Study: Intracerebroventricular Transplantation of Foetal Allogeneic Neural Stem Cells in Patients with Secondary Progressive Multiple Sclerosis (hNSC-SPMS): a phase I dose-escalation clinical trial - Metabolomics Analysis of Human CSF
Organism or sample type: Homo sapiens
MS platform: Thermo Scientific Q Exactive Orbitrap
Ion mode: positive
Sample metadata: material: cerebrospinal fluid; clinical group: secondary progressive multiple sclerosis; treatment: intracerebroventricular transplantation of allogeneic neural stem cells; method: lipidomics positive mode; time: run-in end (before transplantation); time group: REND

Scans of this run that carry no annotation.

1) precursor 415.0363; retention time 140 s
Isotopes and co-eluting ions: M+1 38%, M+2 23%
mz[73.048]=20,
mz[91.058]=100,
mz[93.037]=2,
mz[109.069]=2,
mz[119.086]=5,
mz[285.010]=16,
mz[303.019]=2,
mz[326.967]=3,
mz[344.976]=58,
mz[355.070]=34,
mz[373.079]=3,
mz[399.004]=2,
mz[415.037]=15

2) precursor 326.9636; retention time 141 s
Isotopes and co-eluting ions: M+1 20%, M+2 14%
mz[74.960]=40,
mz[77.019]=40,
mz[225.043]=100,
mz[227.021]=56,
mz[236.029]=55,
mz[285.296]=51

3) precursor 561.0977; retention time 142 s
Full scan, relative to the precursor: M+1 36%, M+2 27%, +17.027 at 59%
mz[67.951]=65,
mz[74.026]=70,
mz[236.914]=65,
mz[390.123]=82,
mz[447.048]=100,
mz[537.703]=81

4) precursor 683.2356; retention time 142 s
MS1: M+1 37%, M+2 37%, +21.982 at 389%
mz[59.061]=100,
mz[207.262]=60,
mz[372.161]=54,
mz[522.258]=52,
mz[628.560]=57

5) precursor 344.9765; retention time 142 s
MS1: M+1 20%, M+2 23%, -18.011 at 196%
mz[56.947]=20,
mz[94.897]=20,
mz[251.866]=23,
mz[261.030]=100,
mz[268.979]=81,
mz[285.009]=41,
mz[344.977]=54

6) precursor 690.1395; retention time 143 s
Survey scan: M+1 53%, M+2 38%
mz[73.048]=17,
mz[91.058]=58,
mz[132.832]=13,
mz[144.994]=14,
mz[149.045]=22,
mz[167.055]=68,
mz[178.905]=14,
mz[255.854]=16,
mz[368.435]=15,
mz[418.997]=16,
mz[478.957]=18,
mz[534.971]=100,
mz[535.948]=14,
mz[552.980]=25

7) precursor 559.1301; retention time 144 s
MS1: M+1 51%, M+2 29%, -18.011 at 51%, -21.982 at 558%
mz[61.050]=26,
mz[154.021]=33,
mz[191.101]=33,
mz[319.750]=36,
mz[559.127]=100

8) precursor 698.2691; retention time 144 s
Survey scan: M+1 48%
mz[88.113]=100,
mz[104.915]=70,
mz[122.118]=69,
mz[240.780]=80,
mz[306.142]=86,
mz[472.455]=83,
mz[599.227]=79,
mz[671.768]=95

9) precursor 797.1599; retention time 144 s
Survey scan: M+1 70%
mz[78.061]=70,
mz[116.993]=79,
mz[171.843]=76,
mz[261.834]=80,
mz[285.810]=92,
mz[364.370]=100,
mz[573.289]=85,
mz[614.583]=81

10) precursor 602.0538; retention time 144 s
mz[86.701]=76,
mz[118.246]=89,
mz[136.809]=71,
mz[138.090]=83,
mz[173.302]=91,
mz[187.835]=100,
mz[290.506]=87,
mz[371.344]=94

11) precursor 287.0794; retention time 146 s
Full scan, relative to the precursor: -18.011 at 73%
mz[55.953]=15,
mz[227.022]=100,
mz[227.039]=31,
mz[247.012]=26,
mz[284.928]=18

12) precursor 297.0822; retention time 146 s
mz[73.048]=5,
mz[85.886]=4,
mz[91.058]=24,
mz[108.922]=4,
mz[222.749]=4,
mz[225.043]=15,
mz[237.079]=10,
mz[256.263]=17,
mz[265.020]=7,
mz[266.999]=15,
mz[281.051]=28,
mz[283.031]=100

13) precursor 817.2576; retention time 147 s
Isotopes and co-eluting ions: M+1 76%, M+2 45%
mz[59.061]=100,
mz[76.035]=10,
mz[99.970]=10,
mz[318.873]=11,
mz[374.034]=12,
mz[458.263]=11,
mz[518.427]=12,
mz[687.846]=13,
mz[713.353]=15

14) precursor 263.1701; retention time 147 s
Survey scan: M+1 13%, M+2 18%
mz[54.916]=3,
mz[59.083]=3,
mz[96.045]=3,
mz[101.009]=12,
mz[119.019]=100,
mz[128.942]=4,
mz[137.030]=65,
mz[141.146]=4,
mz[161.040]=8,
mz[161.066]=93,
mz[179.052]=5,
mz[179.076]=80,
mz[201.090]=3

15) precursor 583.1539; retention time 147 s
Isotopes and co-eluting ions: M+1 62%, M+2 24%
mz[53.965]=12,
mz[59.058]=10,
mz[73.048]=14,
mz[91.058]=100,
mz[189.975]=13,
mz[264.158]=14,
mz[454.423]=13

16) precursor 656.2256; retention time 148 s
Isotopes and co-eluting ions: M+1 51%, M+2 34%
mz[57.028]=31,
mz[59.061]=50,
mz[73.048]=35,
mz[91.058]=100,
mz[167.056]=48,
mz[253.967]=40,
mz[328.408]=46,
mz[598.401]=46,
mz[650.235]=41

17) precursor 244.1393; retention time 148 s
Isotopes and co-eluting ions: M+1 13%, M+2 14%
mz[101.009]=9,
mz[119.019]=100,
mz[124.025]=2,
mz[137.030]=62,
mz[142.035]=51,
mz[143.056]=4,
mz[160.046]=29,
mz[161.041]=4,
mz[161.043]=3,
mz[161.066]=73,
mz[179.076]=62,
mz[184.082]=5

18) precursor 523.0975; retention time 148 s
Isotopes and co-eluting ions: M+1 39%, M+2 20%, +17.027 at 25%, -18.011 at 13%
mz[73.047]=16,
mz[79.022]=5,
mz[91.058]=100,
mz[156.023]=6,
mz[167.055]=23,
mz[215.756]=6,
mz[344.975]=9,
mz[359.028]=35,
mz[380.394]=6,
mz[394.823]=7,
mz[441.294]=6

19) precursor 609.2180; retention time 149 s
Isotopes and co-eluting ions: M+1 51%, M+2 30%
mz[59.061]=100,
mz[75.422]=2,
mz[92.306]=2,
mz[116.989]=2,
mz[145.446]=2,
mz[154.494]=2,
mz[175.679]=2,
mz[245.704]=2,
mz[258.642]=2,
mz[273.427]=2,
mz[458.375]=3

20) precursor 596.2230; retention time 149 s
mz[59.061]=36,
mz[91.058]=100,
mz[112.042]=21,
mz[167.055]=61,
mz[265.018]=25,
mz[299.064]=29

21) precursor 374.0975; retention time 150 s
mz[70.894]=9,
mz[73.048]=22,
mz[90.910]=9,
mz[91.058]=100,
mz[92.057]=24,
mz[93.055]=41,
mz[286.009]=27,
mz[287.007]=21,
mz[288.009]=57,
mz[302.059]=12,
mz[358.068]=33

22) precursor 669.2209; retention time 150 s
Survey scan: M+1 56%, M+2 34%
mz[59.061]=100,
mz[100.902]=4,
mz[258.709]=4,
mz[577.311]=4,
mz[593.384]=6

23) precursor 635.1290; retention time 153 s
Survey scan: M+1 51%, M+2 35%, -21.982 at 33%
mz[50.383]=16,
mz[76.129]=24,
mz[112.234]=22,
mz[235.728]=19,
mz[475.712]=24,
mz[635.129]=100

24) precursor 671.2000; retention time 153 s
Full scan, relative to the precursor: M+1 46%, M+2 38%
mz[59.061]=100,
mz[137.166]=10,
mz[148.019]=9,
mz[232.894]=12,
mz[533.965]=13,
mz[624.605]=11

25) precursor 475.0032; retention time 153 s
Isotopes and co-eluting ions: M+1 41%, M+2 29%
mz[53.047]=11,
mz[73.048]=30,
mz[83.889]=13,
mz[91.058]=100,
mz[138.868]=14,
mz[150.957]=13,
mz[207.946]=15,
mz[254.994]=17,
mz[344.977]=20

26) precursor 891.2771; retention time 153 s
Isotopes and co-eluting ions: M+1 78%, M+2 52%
mz[63.602]=82,
mz[63.986]=71,
mz[77.700]=80,
mz[91.839]=84,
mz[129.275]=90,
mz[177.742]=91,
mz[206.765]=96,
mz[288.523]=88,
mz[398.549]=98,
mz[437.640]=94,
mz[736.191]=100

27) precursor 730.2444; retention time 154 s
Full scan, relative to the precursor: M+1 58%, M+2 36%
mz[55.896]=77,
mz[56.252]=71,
mz[59.774]=78,
mz[72.674]=85,
mz[104.180]=87,
mz[118.214]=85,
mz[120.372]=90,
mz[123.285]=100

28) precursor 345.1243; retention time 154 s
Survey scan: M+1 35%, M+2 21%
mz[54.679]=8,
mz[54.925]=7,
mz[90.488]=10,
mz[91.421]=8,
mz[92.161]=11,
mz[261.030]=100,
mz[277.755]=11

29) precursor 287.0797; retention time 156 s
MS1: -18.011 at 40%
mz[62.954]=37,
mz[83.940]=52,
mz[85.098]=46,
mz[161.909]=56,
mz[225.862]=57,
mz[227.021]=100

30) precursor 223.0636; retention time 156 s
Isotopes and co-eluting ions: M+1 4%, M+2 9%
mz[91.058]=6,
mz[192.984]=6,
mz[207.034]=14,
mz[209.011]=7,
mz[223.064]=100
